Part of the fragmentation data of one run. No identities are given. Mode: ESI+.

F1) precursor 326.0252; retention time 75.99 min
(222.9938,54) (223.9781,72) (224.9790,347) (248.9738,28) (265.0050,33) (266.0059,416) (266.9895,999)

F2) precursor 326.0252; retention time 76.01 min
(123.0840,77) (193.0761,43) (233.2014,52) (237.1736,79) (238.2209,69) (248.1810,51) (251.1798,58) (252.2162,52) (263.2718,108) (264.9877,201) (266.0368,999) (267.0581,370) (268.1559,114) (279.1447,48) (280.2814,51) (282.1911,54) (284.2355,119) (289.2583,98) (290.2572,137) (307.2105,592) (308.2133,978) (309.2526,300)

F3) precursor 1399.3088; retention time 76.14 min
(477.5397,55) (483.5146,66) (489.5442,49) (517.7078,51) (597.7502,45) (613.5536,75) (749.8648,65) (817.9285,78) (823.7949,67) (871.9843,71) (885.9866,44) (959.8798,75) (1145.9153,58) (1172.1732,44) (1190.3865,95) (1271.3175,44) (1300.3557,92) (1316.6680,48) (1344.4623,51) (1380.9949,68) (1381.8666,162) (1382.4834,999)

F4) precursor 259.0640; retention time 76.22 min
(123.0582,90) (133.1714,144) (139.1787,74) (147.1505,145) (156.9536,208) (169.1015,92) (171.1090,102) (175.2007,90) (185.1433,150) (199.1876,570) (201.1331,81) (203.2192,269) (213.1753,165) (214.1073,74) (215.2409,96) (217.0333,475) (223.1227,176) (224.1915,104) (231.2086,193) (240.2012,330) (241.2175,999) (242.2070,470)

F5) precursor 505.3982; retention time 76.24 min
(151.1733,34) (161.1373,38) (333.2283,31) (361.3824,49) (417.3226,69) (421.1225,38) (431.2989,38) (443.3883,52) (444.4047,33) (445.4296,257) (446.3816,65) (447.2066,157) (448.0365,34) (459.5015,61) (461.4841,68) (463.3972,35) (469.3950,118) (478.1345,65) (487.4836,999) (488.5206,260) (489.5160,32) (496.9099,297)

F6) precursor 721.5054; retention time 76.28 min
(183.9917,49) (356.3978,999) (357.3871,570) (597.6342,22) (661.5573,33) (702.8342,30) (703.6258,70) (704.6378,39)

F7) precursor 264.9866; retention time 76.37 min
(95.0854,38) (97.1010,44) (109.1011,40) (111.1167,26) (121.1011,25) (135.1167,35) (149.1324,30) (207.0032,22) (221.9924,146) (222.9765,999) (223.9781,242) (224.9796,28) (241.9873,44) (247.2419,95) (247.9714,47) (251.9831,36) (264.9864,561)

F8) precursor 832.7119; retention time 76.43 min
(184.0385,999) (355.0646,113) (356.1066,36) (503.2079,28) (533.5375,33) (561.6262,49) (575.6208,46) (576.7848,53) (633.6904,26) (649.6309,64) (658.6705,32) (745.1564,46) (745.7768,26) (747.5543,101) (748.4205,28) (758.6620,39) (772.6625,106) (773.6563,310) (774.8426,90) (797.9155,27) (814.8317,249) (815.7795,144)

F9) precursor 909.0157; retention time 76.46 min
(283.0472,68) (563.6550,66) (579.7332,98) (580.6415,57) (599.6046,74) (605.6578,114) (606.7201,150) (607.6913,250) (624.6016,55) (625.5736,310) (626.5917,201) (627.6939,398) (635.7188,119) (649.7548,150) (653.6871,69) (823.8822,53) (824.6334,131) (848.8378,84) (849.7385,456) (850.9526,999) (890.8884,166) (891.8045,238)

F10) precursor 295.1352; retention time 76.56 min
(123.0559,44) (137.0803,51) (149.1378,52) (151.1160,38) (165.0987,38) (179.0639,102) (181.0007,54) (195.1291,37) (207.1140,82) (211.1857,61) (235.1396,306) (236.2811,36) (237.1886,285) (239.1480,39) (249.2095,89) (251.1497,46) (253.1372,102) (259.1899,116) (267.3058,36) (276.2070,93) (277.2209,999) (278.2259,188)

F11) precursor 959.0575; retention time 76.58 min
(575.4982,46) (576.5143,63) (577.6342,112) (603.6900,96) (631.6413,83) (657.5895,37) (659.6534,218) (702.2966,42) (765.1041,46) (796.6863,36) (862.7455,36) (873.4782,55) (874.6164,59) (885.0448,44) (898.7794,114) (899.8129,158) (900.8671,254) (922.8503,44) (923.8739,74) (940.9548,237) (941.9675,506) (959.0544,999)

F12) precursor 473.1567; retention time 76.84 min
(103.0751,100) (109.1021,36) (116.9679,128) (119.9338,29) (123.0791,30) (182.0226,33) (195.0359,999) (195.0989,47) (209.0791,42) (211.0910,40) (237.0827,536) (255.1185,30) (267.1245,39) (273.9780,41) (295.3107,28) (305.0935,41) (318.6721,31) (361.1566,388) (363.1674,36) (385.2264,37) (399.1979,43) (417.2184,991)

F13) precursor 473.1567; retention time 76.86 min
(194.9775,91) (207.0195,22) (237.0291,999) (315.1836,28) (325.2323,24) (385.3298,41) (388.2811,35) (391.2267,22) (397.3097,23) (399.3033,41) (413.0973,125) (414.1274,48) (415.2219,98) (417.3532,594) (429.4254,27) (430.9592,28) (437.3483,35) (454.4514,66) (455.3990,305) (456.4295,29)

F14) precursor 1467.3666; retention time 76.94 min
(555.6859,150) (570.6955,156) (589.6215,319) (590.7367,205) (604.7290,215) (812.9498,161) (884.9377,169) (891.7921,149) (947.4963,135) (985.2936,154) (1137.4258,162) (1158.6466,132) (1173.1566,169) (1183.8793,135) (1212.9673,162) (1246.1508,220) (1309.4716,151) (1332.2339,147) (1407.3800,276) (1430.5515,151) (1449.6570,411) (1450.5614,999)

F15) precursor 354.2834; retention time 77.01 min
(103.0445,999) (175.0249,522) (266.3063,20) (294.2439,75) (295.1088,37) (296.1866,31) (297.1398,34) (312.3640,24) (319.2584,24) (336.3229,314) (337.3301,326)

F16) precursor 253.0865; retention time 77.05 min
(110.9933,33) (113.0681,34) (123.0458,35) (138.1274,116) (150.9371,68) (168.9843,105) (175.0984,40) (178.1100,60) (181.0785,45) (192.1121,72) (192.9658,705) (193.9915,49) (195.0090,194) (196.1005,261) (197.1267,39) (207.2269,76) (210.0496,36) (210.9734,999) (217.1255,154) (234.2050,33) (235.1288,938) (236.1511,202)

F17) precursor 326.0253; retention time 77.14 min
(222.9935,69) (223.9782,154) (224.9789,740) (248.9731,29) (265.0046,29) (266.0059,368) (266.9893,999)

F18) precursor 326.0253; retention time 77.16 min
(86.0580,56) (140.1418,40) (181.0969,106) (193.0860,64) (194.2023,55) (207.1961,50) (223.1149,39) (233.1680,82) (241.1966,51) (252.2277,58) (263.0810,76) (265.1398,197) (266.0312,999) (267.0590,299) (268.1551,123) (283.3178,69) (284.2286,105) (285.2010,42) (290.3042,61) (307.2455,568) (308.2352,741) (309.3363,170)

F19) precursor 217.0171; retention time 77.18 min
(59.0618,162) (111.0806,30) (114.0527,32) (142.9973,21) (155.1051,251) (157.0504,999) (157.9426,93) (173.0916,306) (175.0481,146) (176.0161,53) (179.0638,31) (180.1095,29) (189.1693,21) (198.1253,31) (199.0662,409) (200.0027,23)

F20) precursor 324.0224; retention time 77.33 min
(137.1029,49) (179.0699,174) (180.0944,82) (181.1267,95) (235.2422,106) (236.2826,53) (239.0171,99) (261.2162,65) (263.2576,201) (264.0980,544) (265.1098,234) (266.1252,147) (268.2155,73) (277.2902,76) (280.2359,67) (282.3089,55) (287.2950,47) (288.3036,54) (289.2319,45) (305.2833,689) (306.2646,999) (307.2631,272)

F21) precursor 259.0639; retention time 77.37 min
(109.1281,76) (134.9298,70) (157.0241,418) (161.0592,84) (163.1358,74) (171.1432,104) (173.1525,97) (182.1101,68) (185.1363,112) (199.1718,589) (200.1689,96) (203.2340,199) (205.1278,59) (212.1825,82) (213.1955,193) (215.1990,93) (216.1362,103) (217.1298,829) (223.2259,174) (240.2088,314) (241.2001,999) (242.1439,303)

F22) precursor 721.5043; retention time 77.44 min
(184.0207,505) (185.0523,97) (493.3015,96) (550.6211,100) (563.4310,96) (580.7517,137) (595.4327,101) (597.5909,252) (636.3729,168) (637.3667,148) (659.8698,125) (661.3741,608) (662.2714,166) (662.9838,134) (663.6060,315) (676.8356,103) (677.7626,114) (679.2800,187) (685.6636,129) (702.6962,234) (703.7026,999) (704.7046,264)

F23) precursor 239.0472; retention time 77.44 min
(116.9679,838) (117.9712,356) (120.9732,23) (124.1112,23) (134.9784,59) (138.0004,812) (138.9845,58) (139.1117,20) (156.0109,66) (162.0004,358) (163.9682,27) (164.1441,23) (179.0269,595) (180.0113,59) (180.9949,450) (182.1540,143) (195.0361,448) (196.0395,999) (196.1693,40) (197.0405,466) (221.2015,28) (222.1853,54)

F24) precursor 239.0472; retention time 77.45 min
(124.1066,31) (132.9988,44) (138.0974,26) (177.1250,24) (178.1044,43) (179.0106,999) (181.0273,60) (193.1562,39) (195.0285,341) (196.0335,772) (197.0033,325) (203.2376,22) (220.1784,31) (221.1739,276) (222.1364,86)

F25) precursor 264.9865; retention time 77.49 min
(95.0852,24) (97.1009,26) (109.1011,22) (207.0032,28) (221.9926,107) (222.9766,999) (223.9781,169) (241.9874,27) (247.2419,85) (247.9717,33) (251.9826,21) (264.9866,761)

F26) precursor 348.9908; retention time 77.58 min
(95.0852,599) (104.9920,608) (109.1012,629) (116.9675,610) (118.9828,448) (119.9858,446) (121.1009,747) (123.0804,927) (123.1172,602) (132.0776,376) (135.0824,441) (135.1163,422) (137.1066,436) (138.0006,626) (138.9942,557) (153.0559,561) (184.9842,915) (211.9178,417) (330.1965,501) (331.2393,999)

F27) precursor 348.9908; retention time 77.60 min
(109.0119,66) (181.1742,60) (187.0193,85) (191.1115,46) (237.2472,67) (261.3114,61) (265.1704,79) (266.9824,84) (273.2850,54) (275.2620,85) (288.3485,87) (289.2289,304) (291.2015,233) (303.3281,118) (305.2522,76) (306.1860,44) (307.1418,126) (313.3393,86) (330.2202,158) (331.3097,999) (332.2821,71) (340.3873,81)

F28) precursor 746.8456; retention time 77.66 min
(164.0085,9) (184.0733,272) (605.4895,10) (703.4675,20) (746.8466,999)

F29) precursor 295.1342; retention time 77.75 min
(109.0634,48) (123.1232,72) (137.0572,38) (157.1032,54) (159.0813,53) (165.0747,36) (177.1625,58) (179.0694,157) (181.1142,51) (207.1409,52) (221.2056,71) (234.1213,58) (235.1718,256) (236.1525,37) (237.1294,246) (238.2740,36) (249.2111,57) (253.1939,117) (259.2955,52) (267.2430,56) (277.2219,999) (278.1590,173)

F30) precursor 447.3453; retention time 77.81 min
(85.0485,279) (99.0365,230) (141.0236,884) (148.9341,108) (166.9263,27) (289.0691,999) (307.1386,411) (387.1955,34) (389.2074,20) (429.3780,78) (430.3214,22)

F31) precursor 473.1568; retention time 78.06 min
(100.1112,32) (103.0753,110) (104.9921,134) (112.8391,27) (195.0360,891) (195.0975,42) (237.0828,641) (255.2796,29) (267.1158,34) (279.7065,28) (296.9422,42) (313.3811,27) (361.1568,309) (417.2189,999) (443.4827,39)

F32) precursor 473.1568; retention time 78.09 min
(194.9855,73) (237.0611,999) (286.9862,34) (289.0642,30) (290.9072,23) (311.1426,24) (315.0994,23) (385.4099,33) (388.0810,54) (389.0375,25) (391.0516,37) (399.3256,28) (413.0624,133) (414.1141,25) (415.2636,133) (416.3989,37) (417.2694,575) (429.3170,24) (430.8970,27) (454.4509,63) (455.3933,218) (456.4184,39)

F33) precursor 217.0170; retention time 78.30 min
(59.0586,370) (113.9975,83) (115.0702,40) (138.9987,38) (155.1554,308) (156.1906,55) (157.0506,999) (157.8754,157) (160.0159,33) (161.1996,21) (173.1376,453) (174.0952,55) (176.0574,68) (180.9402,29) (189.2229,43) (199.0819,346) (199.9178,54)

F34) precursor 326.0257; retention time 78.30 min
(98.9839,133) (123.0415,25) (141.9960,35) (153.0697,46) (163.0340,23) (174.9924,36) (183.0221,31) (197.0783,29) (223.9945,346) (224.9787,614) (233.0361,80) (249.9740,192) (251.0465,26) (266.0053,170) (266.9858,999) (267.0094,297) (267.9928,78) (269.0849,22)

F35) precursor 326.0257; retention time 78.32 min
(123.1460,57) (132.9814,56) (137.1041,78) (181.1229,52) (183.1284,67) (195.0615,39) (197.0769,128) (239.2416,59) (245.0490,99) (250.9841,390) (253.2190,127) (266.1083,82) (267.0382,999) (268.2435,56) (269.1876,82) (281.2675,69) (284.0947,41) (285.1389,99) (291.2891,52) (308.2325,162) (309.2114,391) (310.2146,116)

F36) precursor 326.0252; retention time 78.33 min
(222.9934,23) (223.9781,45) (224.9788,183) (265.0049,29) (266.0057,440) (266.9892,999)

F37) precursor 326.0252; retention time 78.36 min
(181.0677,96) (182.0252,56) (193.1053,47) (219.1600,49) (237.1325,67) (238.1830,63) (241.0092,44) (251.1323,90) (263.2503,50) (265.1802,133) (265.9977,999) (267.0943,298) (268.1122,90) (279.1959,53) (280.2397,55) (283.2831,44) (284.2637,134) (290.3073,69) (291.3307,76) (307.2079,424) (308.2421,589) (309.2297,176)

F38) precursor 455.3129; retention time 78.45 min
(267.1943,98) (269.1164,73) (315.2507,203) (323.1761,123) (325.2024,191) (329.2330,255) (359.0981,117) (367.3132,155) (368.3039,73) (370.1395,188) (371.1572,240) (373.1685,245) (381.3075,147) (395.2331,410) (396.1957,114) (397.2816,437) (399.3009,77) (413.3343,82) (419.4667,186) (436.5034,80) (437.3787,999) (438.4852,314)

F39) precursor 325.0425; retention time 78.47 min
(122.8885,47) (137.0271,85) (179.2250,55) (181.1015,178) (193.1314,79) (237.2167,95) (247.2774,42) (248.1923,37) (251.2470,74) (263.2416,52) (264.1385,107) (265.0649,866) (266.0499,234) (267.1218,259) (268.2867,46) (279.3139,85) (281.1683,41) (283.2261,84) (289.2306,147) (306.2350,352) (307.2466,999) (308.2706,112)

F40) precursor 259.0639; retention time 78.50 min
(121.1115,56) (123.0142,63) (156.8021,300) (159.1162,67) (163.0990,55) (173.1911,116) (176.9550,65) (182.2193,55) (185.1182,143) (198.1188,131) (199.0917,323) (201.0899,63) (205.9946,62) (213.1432,88) (215.1828,75) (216.0368,75) (217.0828,999) (223.2141,72) (231.1249,74) (240.2274,174) (241.0893,969) (242.1238,273)

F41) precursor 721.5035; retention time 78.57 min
(183.9753,501) (397.2357,132) (505.5187,95) (579.5395,96) (597.6507,111) (615.3521,103) (617.5422,104) (633.4433,120) (636.6591,216) (639.1696,216) (647.5746,181) (660.7877,168) (661.5115,913) (662.4200,143) (663.4189,525) (664.4076,257) (678.5536,145) (685.4824,154) (702.7581,312) (703.6358,999) (704.6180,329) (705.4699,156)

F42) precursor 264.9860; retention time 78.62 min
(97.1010,27) (207.0029,30) (221.9925,90) (222.9766,999) (223.9781,172) (241.9872,21) (247.2420,70) (247.9716,28) (264.9867,782)

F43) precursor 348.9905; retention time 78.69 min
(122.8945,46) (179.1022,70) (187.0008,90) (233.1320,60) (237.1689,45) (247.2536,84) (261.2247,149) (264.0318,49) (266.7371,115) (273.2973,66) (277.2111,42) (289.2453,436) (291.1527,426) (292.3006,50) (303.3210,200) (305.1699,105) (307.2350,195) (313.2910,120) (320.2328,55) (330.2972,211) (331.2528,999) (332.2943,115)

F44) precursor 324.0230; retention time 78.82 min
(179.0268,38) (222.9766,185) (239.0000,32) (264.0032,458) (264.9870,999)

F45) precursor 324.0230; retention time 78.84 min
(165.1067,110) (179.0724,175) (179.9369,210) (209.0956,164) (235.0761,151) (238.7860,123) (262.2775,96) (263.2236,278) (264.1291,842) (264.9922,560) (266.0867,186) (267.2295,98) (277.1170,126) (278.2646,101) (279.1308,107) (280.2047,117) (281.3017,210) (282.1833,138) (289.2448,162) (305.3099,959) (306.1677,999) (307.2466,284)

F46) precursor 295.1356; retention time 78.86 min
(123.0898,60) (137.0162,42) (149.1498,41) (159.0623,53) (175.1678,36) (178.9917,214) (181.1115,41) (193.0440,48) (207.1706,112) (211.0936,35) (219.2107,35) (221.1524,86) (235.1349,249) (237.0873,300) (239.2373,41) (249.2867,67) (253.1907,145) (259.2462,71) (267.2688,75) (276.3106,64) (277.1915,999) (278.2176,179)

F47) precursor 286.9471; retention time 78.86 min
(104.9921,999) (155.0665,21) (177.0673,133) (222.8717,33)

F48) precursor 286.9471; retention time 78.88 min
(104.9732,999) (147.1296,46) (155.0960,34) (177.1751,103) (203.1162,57) (205.0548,221) (213.1986,113) (223.1246,45) (225.2180,42) (226.2764,54) (227.1439,247) (228.0487,37) (228.9576,142) (243.1643,66) (244.1482,92) (245.0546,76) (251.1649,90) (255.1566,36) (259.2435,47) (268.2128,189) (269.2616,421) (270.1940,89)

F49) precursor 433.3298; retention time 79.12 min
(85.0163,332) (99.0894,133) (127.0112,551) (141.0288,677) (149.0096,214) (210.8376,69) (268.9725,317) (275.1572,606) (289.0676,999) (293.1198,250) (307.2266,199) (319.0702,137) (320.9252,380) (322.8128,299) (345.1438,77) (349.1136,106) (373.1498,397) (375.1545,469) (376.2265,69) (397.3278,103) (415.2724,950) (416.2169,486)

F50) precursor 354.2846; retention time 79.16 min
(103.0202,999) (175.0547,561) (182.1460,27) (182.9655,21) (222.1746,31) (294.2505,76) (295.0798,42) (296.1532,41) (297.2274,28) (312.2354,26) (318.3223,22) (336.2584,198) (337.2387,373)

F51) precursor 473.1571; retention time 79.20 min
(103.0750,121) (104.9922,146) (106.8785,31) (116.9681,73) (123.1184,35) (195.0360,738) (204.9586,28) (237.0827,689) (242.2109,27) (267.1219,39) (294.7846,33) (296.9389,70) (302.8755,37) (314.9974,35) (325.1574,40) (361.1573,338) (387.0120,31) (399.1900,42) (413.2195,31) (417.2189,999)

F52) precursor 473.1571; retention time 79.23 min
(195.0890,91) (236.1451,29) (237.0630,999) (253.2773,24) (287.0582,29) (329.3064,22) (361.2557,27) (385.3811,35) (388.1264,69) (389.1534,30) (399.3222,33) (413.1497,190) (414.3492,49) (415.1899,110) (416.3144,22) (417.2914,617) (427.4981,24) (431.3166,24) (437.3793,36) (454.4366,89) (455.4007,279) (456.3229,60)

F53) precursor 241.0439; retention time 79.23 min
(122.9702,40) (139.9684,185) (139.9972,999) (140.9814,77) (141.9656,38) (158.0079,83) (162.9917,26) (163.9684,172) (163.9972,424) (165.9653,30) (177.0083,101) (180.9946,111) (181.0238,673) (181.1700,82) (181.9790,614) (182.0083,77) (182.9917,553) (183.1579,26) (187.0038,49) (199.0347,72) (213.9927,30) (223.1446,20)

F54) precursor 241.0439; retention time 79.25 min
(153.1499,27) (180.1085,38) (181.0075,999) (181.9606,327) (183.1426,46) (195.0933,37) (198.2091,23) (199.0964,49) (205.1811,74) (222.1768,64) (223.1764,256) (224.2115,44)

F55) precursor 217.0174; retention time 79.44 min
(59.0093,195) (111.0776,26) (114.0533,30) (115.0649,91) (121.0940,22) (128.9480,40) (154.9895,232) (156.1786,119) (157.0075,999) (157.8879,113) (158.9310,20) (173.0693,376) (174.1566,40) (174.9857,153) (175.9393,100) (189.0963,56) (198.2094,53) (199.0671,437) (200.1194,35)

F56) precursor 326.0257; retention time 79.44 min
(98.9840,129) (141.9965,28) (153.0695,39) (174.9930,26) (183.0225,46) (197.0790,21) (223.9946,294) (224.9789,556) (233.0359,66) (249.9742,152) (251.0474,28) (253.1404,23) (266.0057,155) (266.9864,999) (267.0104,243) (267.9926,59)

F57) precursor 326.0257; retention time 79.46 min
(123.0490,43) (133.0683,67) (137.0789,96) (164.1047,39) (174.9512,64) (182.9566,59) (197.0225,172) (239.1529,74) (245.0667,126) (250.9986,393) (253.2072,77) (266.1272,111) (267.0326,999) (268.1310,72) (269.1841,115) (283.2367,71) (284.1062,47) (285.1816,118) (291.3270,54) (308.2040,143) (309.1774,466) (310.2147,79)

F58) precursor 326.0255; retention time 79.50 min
(137.0435,48) (181.0487,111) (207.2294,42) (209.1710,46) (237.1887,44) (251.2236,54) (252.2916,43) (263.2832,41) (264.9852,166) (266.0743,999) (267.0041,310) (268.1328,68) (279.2619,53) (280.2029,73) (281.2387,49) (284.1125,91) (289.1988,80) (290.2125,50) (291.1953,47) (307.1890,502) (308.3068,591) (309.2698,150)

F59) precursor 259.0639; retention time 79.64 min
(58.9949,48) (90.0985,46) (156.8424,496) (159.1119,51) (170.1495,69) (173.9926,75) (175.0056,100) (177.0698,73) (185.1307,55) (198.0774,242) (199.0799,355) (199.9951,176) (201.1636,120) (202.9651,62) (213.1282,168) (215.0356,119) (216.1563,165) (217.0196,999) (231.2148,118) (240.1244,301) (241.1506,734) (242.0653,367)

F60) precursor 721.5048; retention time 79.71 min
(184.1106,605) (533.5374,117) (575.5885,98) (595.7412,117) (597.6097,199) (615.3641,116) (633.7006,119) (636.3409,192) (637.2260,187) (639.2687,240) (640.3400,130) (647.6705,95) (661.4095,807) (662.3043,300) (663.4211,546) (664.3889,162) (677.6497,155) (679.6131,174) (685.1567,177) (703.0446,420) (703.7930,999) (704.7047,245)

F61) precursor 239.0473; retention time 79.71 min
(116.9679,834) (117.9712,358) (120.9735,29) (134.9783,47) (138.0004,847) (138.9845,73) (139.1117,34) (139.9689,31) (152.9889,27) (156.0110,80) (162.0003,349) (163.9688,31) (179.0269,593) (180.0111,71) (180.9949,483) (182.1539,132) (195.0361,450) (196.0395,999) (196.1698,41) (197.0406,452) (221.2022,29) (222.1855,47)

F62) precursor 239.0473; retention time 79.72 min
(123.0795,21) (124.0559,32) (133.0775,40) (176.9974,30) (178.0604,40) (178.9664,999) (179.7794,35) (181.1298,55) (182.1617,86) (193.1668,40) (194.9754,344) (195.9926,771) (197.0455,356) (203.1670,37) (221.1405,322) (222.1818,52)

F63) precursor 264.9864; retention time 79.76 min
(95.0852,24) (97.1010,24) (109.1012,22) (207.0032,20) (221.9927,74) (222.9766,999) (223.9782,153) (241.9872,21) (247.2420,67) (247.9724,27) (264.9867,783)

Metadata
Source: Homo sapiens
Mass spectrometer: LTQ Orbitrap Velos
Treatment: mock infection
Method: lipidomics, positive mode
Time: 3 hours
Material: Calu-3 2B4 cells
Dataset: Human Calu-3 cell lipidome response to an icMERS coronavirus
